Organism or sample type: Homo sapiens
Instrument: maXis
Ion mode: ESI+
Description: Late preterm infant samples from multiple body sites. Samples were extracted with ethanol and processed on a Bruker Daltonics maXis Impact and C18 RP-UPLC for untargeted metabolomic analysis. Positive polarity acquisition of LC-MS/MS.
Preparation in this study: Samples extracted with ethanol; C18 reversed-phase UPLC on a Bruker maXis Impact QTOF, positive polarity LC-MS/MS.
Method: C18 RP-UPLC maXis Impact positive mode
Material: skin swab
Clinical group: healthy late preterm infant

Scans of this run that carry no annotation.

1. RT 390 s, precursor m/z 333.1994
No. | m/z | RA
1 | 105.032 | 24
2 | 149.057 | 100
3 | 150.061 | 12

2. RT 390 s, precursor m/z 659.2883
No. | m/z | RA
1 | 133.082 | 4
2 | 235.030 | 5
3 | 291.093 | 13
4 | 337.105 | 31
5 | 338.105 | 6
6 | 345.175 | 82
7 | 346.180 | 19
8 | 347.155 | 100
9 | 348.157 | 12
10 | 365.130 | 6

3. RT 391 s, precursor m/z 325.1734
No. | m/z | RA
1 | 98.982 | 24
2 | 109.003 | 10
3 | 110.981 | 13
4 | 136.998 | 100
5 | 138.978 | 47
6 | 149.058 | 6
7 | 155.008 | 12
8 | 156.988 | 58
9 | 197.013 | 5
10 | 215.020 | 5

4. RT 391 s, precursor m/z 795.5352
No. | m/z | RA
1 | 149.061 | 1
2 | 223.135 | 1
3 | 337.103 | 1
4 | 365.138 | 1
5 | 371.209 | 1
6 | 792.421 | 1
7 | 793.444 | 2
8 | 795.535 | 100

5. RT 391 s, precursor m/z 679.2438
No. | m/z | RA
1 | 337.100 | 100
2 | 338.104 | 19
3 | 365.132 | 80
4 | 366.136 | 18

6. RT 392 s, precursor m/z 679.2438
No. | m/z | RA
1 | 337.100 | 100
2 | 338.104 | 19
3 | 365.131 | 66
4 | 366.135 | 16

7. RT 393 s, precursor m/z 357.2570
No. | m/z | RA
1 | 105.032 | 70
2 | 163.072 | 100
3 | 357.256 | 61

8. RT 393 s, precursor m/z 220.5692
No. | m/z | RA
1 | 77.039 | 14
2 | 95.049 | 10
3 | 105.033 | 73
4 | 106.035 | 9
5 | 150.982 | 32
6 | 160.989 | 15
7 | 168.992 | 16
8 | 178.999 | 36
9 | 197.010 | 68
10 | 215.019 | 100

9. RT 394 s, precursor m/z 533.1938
No. | m/z | RA
1 | 105.032 | 83
2 | 163.073 | 66
3 | 164.076 | 8
4 | 215.020 | 11
5 | 362.122 | 88
6 | 363.124 | 12
7 | 399.105 | 11
8 | 503.132 | 100
9 | 504.135 | 28
10 | 521.141 | 13

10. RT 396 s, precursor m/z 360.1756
No. | m/z | RA
1 | 105.032 | 96
2 | 106.034 | 6
3 | 163.072 | 100
4 | 164.076 | 11
5 | 197.008 | 5
6 | 215.020 | 11

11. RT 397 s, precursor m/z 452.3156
No. | m/z | RA
1 | 89.057 | 11
2 | 111.042 | 15
3 | 145.121 | 22
4 | 155.068 | 100
5 | 156.074 | 10
6 | 157.084 | 22
7 | 163.130 | 36
8 | 173.078 | 13
9 | 217.103 | 14
10 | 317.189 | 22

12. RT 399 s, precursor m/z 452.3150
No. | m/z | RA
1 | 89.059 | 15
2 | 105.032 | 16
3 | 145.120 | 29
4 | 155.069 | 100
5 | 156.072 | 14
6 | 157.083 | 17
7 | 163.130 | 39
8 | 173.078 | 15
9 | 217.103 | 15
10 | 317.190 | 23

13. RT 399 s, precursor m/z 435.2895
No. | m/z | RA
1 | 89.060 | 15
2 | 105.032 | 13
3 | 111.040 | 12
4 | 145.118 | 16
5 | 155.067 | 100
6 | 157.084 | 24
7 | 163.130 | 22
8 | 173.080 | 12
9 | 217.105 | 10
10 | 405.156 | 11

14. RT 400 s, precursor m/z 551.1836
No. | m/z | RA
1 | 105.032 | 9
2 | 149.057 | 100
3 | 150.060 | 11
4 | 193.082 | 7

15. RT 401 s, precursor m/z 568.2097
No. | m/z | RA
1 | 105.032 | 11
2 | 149.057 | 100
3 | 150.060 | 9
4 | 193.082 | 11
5 | 381.088 | 4
6 | 566.322 | 5

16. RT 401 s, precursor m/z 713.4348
No. | m/z | RA
1 | 337.198 | 2
2 | 365.131 | 19
3 | 366.134 | 31
4 | 367.137 | 27
5 | 368.138 | 15
6 | 369.144 | 1
7 | 679.338 | 2
8 | 680.347 | 1
9 | 713.435 | 100

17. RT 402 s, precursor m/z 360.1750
No. | m/z | RA
1 | 105.032 | 86
2 | 106.035 | 6
3 | 163.072 | 100
4 | 164.075 | 10
5 | 197.009 | 7
6 | 215.019 | 10

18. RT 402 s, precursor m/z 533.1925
No. | m/z | RA
1 | 105.032 | 76
2 | 163.072 | 94
3 | 215.019 | 13
4 | 301.104 | 33
5 | 362.122 | 100
6 | 381.095 | 14
7 | 399.105 | 50
8 | 503.131 | 97
9 | 504.133 | 31
10 | 521.141 | 36

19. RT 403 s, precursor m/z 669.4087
No. | m/z | RA
1 | 105.034 | 4
2 | 163.073 | 10
3 | 164.074 | 2
4 | 327.246 | 1
5 | 343.152 | 1
6 | 362.123 | 2
7 | 365.128 | 2
8 | 387.160 | 1
9 | 503.137 | 1
10 | 669.409 | 100

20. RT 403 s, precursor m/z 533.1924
No. | m/z | RA
1 | 105.032 | 83
2 | 163.072 | 100
3 | 301.104 | 38
4 | 362.122 | 93
5 | 381.095 | 19
6 | 399.105 | 60
7 | 400.109 | 15
8 | 503.130 | 95
9 | 504.133 | 29
10 | 521.140 | 35

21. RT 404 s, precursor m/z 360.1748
No. | m/z | RA
1 | 105.032 | 85
2 | 106.035 | 6
3 | 163.072 | 100
4 | 164.076 | 10
5 | 197.009 | 7
6 | 215.019 | 11

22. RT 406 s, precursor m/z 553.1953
No. | m/z | RA
1 | 105.032 | 14
2 | 106.049 | 4
3 | 149.057 | 100
4 | 150.059 | 9
5 | 163.070 | 6
6 | 193.083 | 7
7 | 333.088 | 18
8 | 431.162 | 11
9 | 553.196 | 95

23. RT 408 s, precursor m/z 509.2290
No. | m/z | RA
1 | 105.032 | 73
2 | 163.072 | 100
3 | 164.076 | 14
4 | 301.104 | 34
5 | 319.042 | 18
6 | 362.122 | 93
7 | 381.096 | 15
8 | 399.103 | 59
9 | 503.129 | 86
10 | 504.133 | 26

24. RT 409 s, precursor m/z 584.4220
No. | m/z | RA
1 | 133.083 | 6
2 | 242.280 | 100
3 | 243.283 | 22
4 | 581.356 | 43
5 | 582.359 | 19

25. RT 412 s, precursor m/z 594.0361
No. | m/z | RA
1 | 89.060 | 50
2 | 121.064 | 49
3 | 133.085 | 100
4 | 144.077 | 35
5 | 177.111 | 46
6 | 247.205 | 55
7 | 291.231 | 29
8 | 407.202 | 32
9 | 451.230 | 38
10 | 495.256 | 25

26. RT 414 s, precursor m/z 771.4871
No. | m/z | RA
1 | 89.061 | 35
2 | 133.087 | 100
3 | 144.078 | 26
4 | 166.092 | 24
5 | 177.114 | 49
6 | 247.208 | 59
7 | 291.235 | 54
8 | 768.463 | 67
9 | 768.967 | 67
10 | 769.474 | 36

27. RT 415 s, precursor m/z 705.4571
No. | m/z | RA
1 | 133.088 | 9
2 | 177.115 | 5
3 | 247.209 | 6
4 | 291.237 | 4
5 | 365.143 | 100
6 | 366.146 | 19
7 | 702.425 | 7
8 | 702.929 | 6

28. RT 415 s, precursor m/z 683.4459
No. | m/z | RA
1 | 89.062 | 37
2 | 121.067 | 33
3 | 124.083 | 23
4 | 133.088 | 100
5 | 177.115 | 52
6 | 247.210 | 65
7 | 291.237 | 46
8 | 680.413 | 93
9 | 680.916 | 66
10 | 681.417 | 37

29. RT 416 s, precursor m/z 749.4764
No. | m/z | RA
1 | 89.062 | 34
2 | 133.088 | 100
3 | 144.079 | 31
4 | 166.093 | 34
5 | 177.115 | 54
6 | 247.210 | 62
7 | 291.237 | 58
8 | 746.454 | 80
9 | 746.959 | 68
10 | 747.459 | 32

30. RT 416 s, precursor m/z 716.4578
No. | m/z | RA
1 | 89.062 | 53
2 | 133.088 | 100
3 | 144.079 | 38
4 | 166.094 | 28
5 | 177.115 | 57
6 | 247.210 | 75
7 | 291.237 | 57
8 | 407.211 | 34
9 | 451.238 | 37
10 | 713.425 | 30

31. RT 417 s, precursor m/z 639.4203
No. | m/z | RA
1 | 89.062 | 43
2 | 121.067 | 36
3 | 124.083 | 20
4 | 133.089 | 84
5 | 177.116 | 37
6 | 247.211 | 48
7 | 291.239 | 33
8 | 636.388 | 100
9 | 636.891 | 61
10 | 637.391 | 36

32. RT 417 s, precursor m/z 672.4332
No. | m/z | RA
1 | 89.063 | 52
2 | 121.068 | 28
3 | 133.088 | 100
4 | 144.080 | 31
5 | 177.116 | 52
6 | 247.211 | 72
7 | 291.238 | 51
8 | 407.213 | 41
9 | 451.239 | 46
10 | 495.265 | 30

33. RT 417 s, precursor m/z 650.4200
No. | m/z | RA
1 | 89.062 | 49
2 | 121.068 | 43
3 | 133.088 | 100
4 | 144.079 | 32
5 | 177.116 | 58
6 | 247.211 | 82
7 | 291.238 | 63
8 | 407.213 | 45
9 | 451.239 | 55
10 | 495.270 | 35

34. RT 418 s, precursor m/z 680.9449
No. | m/z | RA
1 | 89.063 | 42
2 | 121.068 | 31
3 | 133.089 | 100
4 | 144.080 | 22
5 | 177.116 | 49
6 | 247.210 | 60
7 | 291.238 | 46
8 | 337.113 | 21
9 | 365.144 | 52
10 | 451.239 | 24

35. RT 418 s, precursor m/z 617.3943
No. | m/z | RA
1 | 89.063 | 29
2 | 121.067 | 35
3 | 133.089 | 69
4 | 177.115 | 32
5 | 247.210 | 42
6 | 291.239 | 23
7 | 540.018 | 52
8 | 614.372 | 100
9 | 614.876 | 65
10 | 615.378 | 30

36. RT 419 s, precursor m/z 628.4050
No. | m/z | RA
1 | 89.062 | 58
2 | 121.068 | 38
3 | 133.088 | 100
4 | 177.116 | 54
5 | 247.210 | 83
6 | 291.236 | 57
7 | 407.213 | 54
8 | 451.239 | 52
9 | 495.267 | 35
10 | 625.375 | 40

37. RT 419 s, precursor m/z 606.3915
No. | m/z | RA
1 | 89.062 | 53
2 | 121.067 | 48
3 | 133.089 | 100
4 | 144.078 | 33
5 | 177.116 | 40
6 | 247.210 | 80
7 | 291.237 | 47
8 | 407.210 | 48
9 | 451.239 | 60
10 | 495.265 | 42

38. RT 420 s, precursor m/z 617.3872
No. | m/z | RA
1 | 121.067 | 5
2 | 133.088 | 10
3 | 247.210 | 5
4 | 319.230 | 4
5 | 477.998 | 4
6 | 540.016 | 11
7 | 614.372 | 12
8 | 614.873 | 8
9 | 615.376 | 4
10 | 617.381 | 100

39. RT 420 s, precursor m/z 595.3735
No. | m/z | RA
1 | 89.062 | 4
2 | 121.067 | 5
3 | 133.088 | 8
4 | 177.115 | 4
5 | 247.209 | 6
6 | 291.237 | 3
7 | 592.358 | 12
8 | 592.860 | 8
9 | 593.360 | 4
10 | 595.367 | 100

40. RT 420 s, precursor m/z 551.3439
No. | m/z | RA
1 | 89.062 | 5
2 | 121.067 | 8
3 | 133.088 | 8
4 | 177.114 | 4
5 | 247.209 | 6
6 | 548.331 | 15
7 | 548.834 | 9
8 | 549.331 | 11
9 | 549.659 | 5
10 | 551.340 | 100

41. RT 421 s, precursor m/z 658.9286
No. | m/z | RA
1 | 89.062 | 34
2 | 121.067 | 34
3 | 133.088 | 100
4 | 144.079 | 35
5 | 166.093 | 26
6 | 177.115 | 52
7 | 247.210 | 59
8 | 291.237 | 43
9 | 365.143 | 29
10 | 451.238 | 21

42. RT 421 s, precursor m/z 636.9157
No. | m/z | RA
1 | 89.062 | 47
2 | 121.066 | 49
3 | 133.088 | 100
4 | 144.079 | 40
5 | 166.093 | 23
6 | 177.116 | 52
7 | 247.210 | 74
8 | 291.236 | 47
9 | 407.213 | 23
10 | 451.238 | 23

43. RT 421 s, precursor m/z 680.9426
No. | m/z | RA
1 | 89.062 | 47
2 | 121.066 | 35
3 | 133.088 | 100
4 | 144.079 | 30
5 | 177.115 | 53
6 | 247.210 | 65
7 | 291.236 | 57
8 | 337.111 | 33
9 | 365.143 | 78
10 | 451.238 | 26

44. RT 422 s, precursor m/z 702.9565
No. | m/z | RA
1 | 89.062 | 44
2 | 121.067 | 27
3 | 133.088 | 100
4 | 144.078 | 32
5 | 166.092 | 22
6 | 177.114 | 57
7 | 247.210 | 63
8 | 291.237 | 51
9 | 365.141 | 27
10 | 407.211 | 20

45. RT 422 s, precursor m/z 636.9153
No. | m/z | RA
1 | 89.062 | 41
2 | 121.067 | 48
3 | 133.088 | 100
4 | 144.078 | 28
5 | 177.115 | 58
6 | 247.210 | 70
7 | 291.237 | 51
8 | 337.112 | 33
9 | 407.212 | 25
10 | 451.238 | 30

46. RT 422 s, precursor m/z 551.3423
No. | m/z | RA
1 | 89.062 | 5
2 | 121.067 | 6
3 | 133.088 | 8
4 | 177.115 | 4
5 | 247.210 | 5
6 | 548.332 | 11
7 | 548.832 | 9
8 | 549.331 | 7
9 | 549.660 | 5
10 | 551.341 | 100

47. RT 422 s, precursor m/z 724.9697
No. | m/z | RA
1 | 89.062 | 40
2 | 121.066 | 29
3 | 133.088 | 100
4 | 144.079 | 31
5 | 166.094 | 36
6 | 177.115 | 43
7 | 247.209 | 54
8 | 291.237 | 56
9 | 451.240 | 23
10 | 722.493 | 25

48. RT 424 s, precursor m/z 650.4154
No. | m/z | RA
1 | 89.062 | 11
2 | 133.087 | 29
3 | 247.210 | 14
4 | 291.236 | 13
5 | 337.110 | 100
6 | 338.114 | 18
7 | 369.179 | 16
8 | 451.239 | 11
9 | 625.360 | 11
10 | 647.386 | 11

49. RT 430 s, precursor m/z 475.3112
No. | m/z | RA
1 | 89.062 | 5
2 | 133.086 | 7
3 | 472.300 | 20
4 | 472.798 | 14
5 | 473.348 | 100
6 | 475.309 | 86

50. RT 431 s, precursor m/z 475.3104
No. | m/z | RA
1 | 89.060 | 4
2 | 133.087 | 8
3 | 177.114 | 5
4 | 472.301 | 26
5 | 472.803 | 20
6 | 473.348 | 95
7 | 475.310 | 100

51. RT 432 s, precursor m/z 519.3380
No. | m/z | RA
1 | 89.060 | 4
2 | 133.087 | 5
3 | 516.329 | 12
4 | 516.829 | 10
5 | 517.376 | 69
6 | 519.336 | 100

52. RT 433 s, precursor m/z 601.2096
No. | m/z | RA
1 | 89.061 | 3
2 | 133.087 | 8
3 | 177.114 | 5
4 | 233.080 | 19
5 | 365.138 | 3
6 | 381.098 | 29
7 | 382.101 | 4
8 | 479.169 | 11
9 | 599.360 | 4
10 | 601.210 | 100

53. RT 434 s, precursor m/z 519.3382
No. | m/z | RA
1 | 89.062 | 3
2 | 102.068 | 2
3 | 133.086 | 5
4 | 516.330 | 12
5 | 516.830 | 11
6 | 517.375 | 55
7 | 519.337 | 100

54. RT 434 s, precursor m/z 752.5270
No. | m/z | RA
1 | 749.504 | 3
2 | 752.527 | 100

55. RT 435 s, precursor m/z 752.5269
No. | m/z | RA
1 | 749.508 | 2
2 | 752.527 | 100

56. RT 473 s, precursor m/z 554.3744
No. | m/z | RA
1 | 133.088 | 1
2 | 331.205 | 1
3 | 389.250 | 1
4 | 455.364 | 1
5 | 551.367 | 6
6 | 551.634 | 1
7 | 551.866 | 3
8 | 552.367 | 1
9 | 554.375 | 100

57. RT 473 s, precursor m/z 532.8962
No. | m/z | RA
1 | 87.045 | 10
2 | 115.074 | 6
3 | 117.092 | 19
4 | 157.123 | 7
5 | 175.135 | 8
6 | 530.385 | 4
7 | 531.388 | 100

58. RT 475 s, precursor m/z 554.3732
No. | m/z | RA
1 | 89.062 | 1
2 | 117.089 | 1
3 | 389.261 | 1
4 | 447.295 | 2
5 | 551.358 | 3
6 | 551.873 | 3
7 | 552.367 | 2
8 | 554.373 | 100

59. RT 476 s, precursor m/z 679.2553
No. | m/z | RA
1 | 337.106 | 48
2 | 338.111 | 8
3 | 365.137 | 100
4 | 366.142 | 20
5 | 677.483 | 50

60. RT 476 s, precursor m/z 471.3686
No. | m/z | RA
1 | 105.035 | 5
2 | 113.018 | 3
3 | 261.111 | 5
4 | 427.329 | 4
5 | 437.344 | 8
6 | 453.333 | 7
7 | 469.348 | 3
8 | 471.366 | 100

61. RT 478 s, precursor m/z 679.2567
No. | m/z | RA
1 | 337.105 | 26
2 | 338.110 | 6
3 | 365.138 | 48
4 | 366.141 | 13
5 | 677.484 | 100

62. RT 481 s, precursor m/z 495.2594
No. | m/z | RA
1 | 383.136 | 8
2 | 439.196 | 22
3 | 440.200 | 5
4 | 492.341 | 6
5 | 493.331 | 100
6 | 495.260 | 87

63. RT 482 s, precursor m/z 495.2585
No. | m/z | RA
1 | 85.105 | 5
2 | 177.117 | 5
3 | 383.130 | 14
4 | 385.147 | 8
5 | 439.199 | 33
6 | 440.198 | 13
7 | 441.210 | 18
8 | 493.331 | 71
9 | 495.258 | 100

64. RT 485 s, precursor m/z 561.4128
No. | m/z | RA
1 | 117.090 | 14
2 | 175.134 | 13
3 | 558.350 | 5
4 | 559.385 | 100

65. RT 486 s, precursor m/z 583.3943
No. | m/z | RA
1 | 117.092 | 2
2 | 133.087 | 1
3 | 267.157 | 1
4 | 365.138 | 1
5 | 558.022 | 4
6 | 580.383 | 3
7 | 580.889 | 2
8 | 581.293 | 1
9 | 581.393 | 2
10 | 583.396 | 100

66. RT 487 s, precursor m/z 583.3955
No. | m/z | RA
1 | 117.092 | 1
2 | 133.084 | 2
3 | 389.254 | 2
4 | 483.361 | 1
5 | 558.019 | 6
6 | 563.376 | 1
7 | 580.368 | 2
8 | 581.294 | 1
9 | 581.369 | 1
10 | 583.394 | 100

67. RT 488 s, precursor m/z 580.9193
No. | m/z | RA
1 | 117.092 | 100
2 | 337.105 | 53
3 | 389.249 | 57
4 | 429.285 | 43
5 | 447.295 | 55
6 | 558.019 | 77
7 | 563.374 | 42
8 | 578.386 | 61
9 | 579.341 | 69

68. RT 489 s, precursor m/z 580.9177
No. | m/z | RA
1 | 133.085 | 40
2 | 175.134 | 44
3 | 233.180 | 35
4 | 234.997 | 36
5 | 262.992 | 32
6 | 267.157 | 43
7 | 331.202 | 45
8 | 389.251 | 48
9 | 579.357 | 100

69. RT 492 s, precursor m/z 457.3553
No. | m/z | RA
1 | 127.039 | 4
2 | 153.020 | 5
3 | 171.027 | 3
4 | 199.024 | 13
5 | 217.035 | 3
6 | 418.349 | 2
7 | 423.336 | 2
8 | 437.344 | 2
9 | 455.347 | 2
10 | 457.354 | 100

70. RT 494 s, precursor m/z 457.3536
No. | m/z | RA
1 | 109.102 | 4
2 | 127.037 | 8
3 | 153.020 | 3
4 | 171.027 | 3
5 | 191.179 | 3
6 | 199.023 | 13
7 | 457.354 | 100

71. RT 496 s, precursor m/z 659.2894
No. | m/z | RA
1 | 337.106 | 2
2 | 581.252 | 2
3 | 582.257 | 1
4 | 583.241 | 2
5 | 601.305 | 2
6 | 657.455 | 13
7 | 659.292 | 100

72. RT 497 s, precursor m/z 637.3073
No. | m/z | RA
1 | 147.117 | 7
2 | 337.025 | 30
3 | 393.087 | 41
4 | 394.094 | 8
5 | 525.182 | 30
6 | 526.184 | 10
7 | 581.246 | 100
8 | 582.249 | 30
9 | 583.252 | 6
10 | 637.307 | 34

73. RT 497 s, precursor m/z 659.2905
No. | m/z | RA
1 | 391.164 | 3
2 | 581.242 | 3
3 | 656.405 | 3
4 | 657.458 | 17
5 | 659.291 | 100

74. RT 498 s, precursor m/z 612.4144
No. | m/z | RA
1 | 117.092 | 2
2 | 180.992 | 2
3 | 237.059 | 1
4 | 259.038 | 2
5 | 337.102 | 2
6 | 505.345 | 2
7 | 609.346 | 3
8 | 609.404 | 3
9 | 609.843 | 2
10 | 612.417 | 100

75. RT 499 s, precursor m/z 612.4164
No. | m/z | RA
1 | 180.985 | 1
2 | 269.139 | 2
3 | 315.095 | 2
4 | 331.097 | 1
5 | 561.242 | 1
6 | 609.342 | 1
7 | 609.406 | 2
8 | 609.925 | 2
9 | 610.410 | 1
10 | 612.415 | 100

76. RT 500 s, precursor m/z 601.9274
No. | m/z | RA
1 | 179.068 | 30
2 | 259.035 | 37
3 | 315.097 | 100
4 | 316.102 | 16
5 | 471.177 | 29
6 | 499.244 | 28
7 | 501.261 | 12
8 | 527.238 | 46
9 | 545.250 | 48
10 | 546.255 | 13

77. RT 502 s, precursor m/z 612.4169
No. | m/z | RA
1 | 117.091 | 2
2 | 179.066 | 1
3 | 269.133 | 2
4 | 315.099 | 3
5 | 389.176 | 1
6 | 505.337 | 2
7 | 563.383 | 1
8 | 609.340 | 2
9 | 609.423 | 2
10 | 612.417 | 100

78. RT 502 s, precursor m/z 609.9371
No. | m/z | RA
1 | 117.090 | 100
2 | 175.135 | 56
3 | 180.990 | 55
4 | 215.123 | 58
5 | 283.259 | 58
6 | 389.249 | 52
7 | 447.292 | 67
8 | 506.338 | 51
9 | 563.370 | 61
10 | 607.421 | 81

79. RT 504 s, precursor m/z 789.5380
No. | m/z | RA
1 | 309.279 | 2
2 | 310.290 | 2
3 | 337.107 | 4
4 | 365.132 | 3
5 | 475.316 | 1
6 | 551.324 | 6
7 | 552.326 | 2
8 | 786.541 | 2
9 | 787.526 | 2
10 | 789.535 | 100

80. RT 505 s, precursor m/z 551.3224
No. | m/z | RA
1 | 338.107 | 3
2 | 449.252 | 9
3 | 450.256 | 4
4 | 451.269 | 8
5 | 477.248 | 10
6 | 478.251 | 3
7 | 495.263 | 6
8 | 548.366 | 3
9 | 549.315 | 7
10 | 551.321 | 100

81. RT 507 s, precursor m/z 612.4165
No. | m/z | RA
1 | 115.077 | 4
2 | 283.266 | 2
3 | 309.281 | 4
4 | 310.282 | 4
5 | 427.356 | 2
6 | 505.288 | 3
7 | 609.337 | 4
8 | 609.410 | 2
9 | 609.921 | 2
10 | 612.415 | 100

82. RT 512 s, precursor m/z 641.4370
No. | m/z | RA
1 | 81.034 | 1
2 | 175.136 | 1
3 | 325.204 | 4
4 | 337.102 | 3
5 | 389.255 | 1
6 | 505.336 | 1
7 | 563.386 | 1
8 | 638.421 | 2
9 | 639.387 | 1
10 | 641.437 | 100

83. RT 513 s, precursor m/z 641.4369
No. | m/z | RA
1 | 117.089 | 1
2 | 175.133 | 1
3 | 186.126 | 1
4 | 233.174 | 1
5 | 325.198 | 3
6 | 337.104 | 1
7 | 389.253 | 1
8 | 447.287 | 1
9 | 563.377 | 1
10 | 641.437 | 100

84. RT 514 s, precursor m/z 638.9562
No. | m/z | RA
1 | 117.091 | 68
2 | 175.134 | 48
3 | 309.278 | 75
4 | 325.201 | 99
5 | 337.104 | 100
6 | 389.257 | 43
7 | 447.292 | 38
8 | 505.334 | 42
9 | 563.380 | 55
10 | 621.413 | 51

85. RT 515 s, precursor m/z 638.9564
No. | m/z | RA
1 | 117.091 | 33
2 | 157.105 | 23
3 | 309.282 | 43
4 | 325.203 | 100
5 | 337.104 | 36
6 | 389.255 | 27
7 | 447.287 | 36
8 | 505.331 | 31
9 | 563.385 | 26
10 | 621.413 | 24

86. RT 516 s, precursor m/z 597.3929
No. | m/z | RA
1 | 115.075 | 4
2 | 297.277 | 3
3 | 558.015 | 3
4 | 574.395 | 4
5 | 574.893 | 6
6 | 595.337 | 5
7 | 595.391 | 7
8 | 597.392 | 100

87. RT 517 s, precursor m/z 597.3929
No. | m/z | RA
1 | 87.046 | 10
2 | 163.077 | 5
3 | 447.298 | 4
4 | 574.390 | 11
5 | 575.388 | 6
6 | 595.350 | 6
7 | 595.855 | 4
8 | 597.393 | 100

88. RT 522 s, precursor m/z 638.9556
No. | m/z | RA
1 | 115.075 | 48
2 | 117.090 | 32
3 | 325.199 | 100
4 | 337.110 | 87
5 | 447.299 | 23
6 | 637.348 | 22
7 | 637.400 | 37

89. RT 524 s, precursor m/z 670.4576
No. | m/z | RA
1 | 117.092 | 3
2 | 325.198 | 1
3 | 337.107 | 2
4 | 365.139 | 2
5 | 621.428 | 1
6 | 667.410 | 5
7 | 667.510 | 4
8 | 668.428 | 2
9 | 668.519 | 1
10 | 670.457 | 100

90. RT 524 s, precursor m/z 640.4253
No. | m/z | RA
1 | 325.199 | 13
2 | 337.104 | 14
3 | 338.109 | 3
4 | 365.134 | 3
5 | 637.419 | 5
6 | 640.429 | 100

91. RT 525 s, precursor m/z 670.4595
No. | m/z | RA
1 | 117.091 | 1
2 | 186.126 | 1
3 | 337.109 | 1
4 | 365.137 | 2
5 | 447.300 | 1
6 | 505.339 | 1
7 | 621.424 | 2
8 | 667.405 | 2
9 | 667.517 | 1
10 | 670.457 | 100

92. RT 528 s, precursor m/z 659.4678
No. | m/z | RA
1 | 117.091 | 88
2 | 175.133 | 68
3 | 233.174 | 27
4 | 313.201 | 41
5 | 331.212 | 37
6 | 389.252 | 74
7 | 447.296 | 100
8 | 505.337 | 82
9 | 563.379 | 54
10 | 621.420 | 54

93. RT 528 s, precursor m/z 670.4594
No. | m/z | RA
1 | 117.091 | 2
2 | 331.215 | 1
3 | 389.257 | 1
4 | 407.205 | 1
5 | 447.300 | 1
6 | 448.295 | 1
7 | 505.336 | 1
8 | 563.378 | 1
9 | 667.397 | 1
10 | 670.459 | 100

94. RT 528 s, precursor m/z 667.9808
No. | m/z | RA
1 | 117.091 | 100
2 | 157.102 | 58
3 | 175.132 | 61
4 | 313.204 | 38
5 | 365.135 | 52
6 | 389.256 | 68
7 | 447.297 | 63
8 | 563.378 | 42
9 | 621.423 | 68
10 | 665.495 | 50

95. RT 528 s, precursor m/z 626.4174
No. | m/z | RA
1 | 541.010 | 10
2 | 623.035 | 100
3 | 624.037 | 29
4 | 626.414 | 17

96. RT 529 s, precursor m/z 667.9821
No. | m/z | RA
1 | 117.092 | 85
2 | 157.103 | 87
3 | 175.133 | 57
4 | 186.123 | 52
5 | 365.141 | 87
6 | 389.253 | 100
7 | 447.294 | 76
8 | 505.334 | 72
9 | 563.375 | 50
10 | 665.495 | 80

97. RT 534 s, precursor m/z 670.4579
No. | m/z | RA
1 | 115.077 | 2
2 | 197.006 | 3
3 | 365.137 | 2
4 | 407.206 | 2
5 | 447.284 | 2
6 | 459.330 | 2
7 | 667.407 | 3
8 | 667.502 | 2
9 | 668.436 | 2
10 | 670.456 | 100

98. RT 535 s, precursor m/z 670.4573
No. | m/z | RA
1 | 115.074 | 2
2 | 197.012 | 4
3 | 365.137 | 5
4 | 447.293 | 3
5 | 667.400 | 4
6 | 667.459 | 3
7 | 667.506 | 4
8 | 668.422 | 4
9 | 668.946 | 3
10 | 670.458 | 100

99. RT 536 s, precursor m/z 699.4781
No. | m/z | RA
1 | 117.092 | 2
2 | 175.133 | 1
3 | 186.124 | 1
4 | 233.176 | 1
5 | 311.293 | 1
6 | 337.108 | 2
7 | 389.246 | 2
8 | 447.293 | 1
9 | 505.338 | 1
10 | 699.478 | 100

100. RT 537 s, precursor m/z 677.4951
No. | m/z | RA
1 | 108.086 | 6
2 | 117.092 | 11
3 | 157.122 | 4
4 | 175.132 | 9
5 | 337.105 | 42
6 | 338.106 | 6
7 | 365.137 | 100
8 | 366.140 | 20
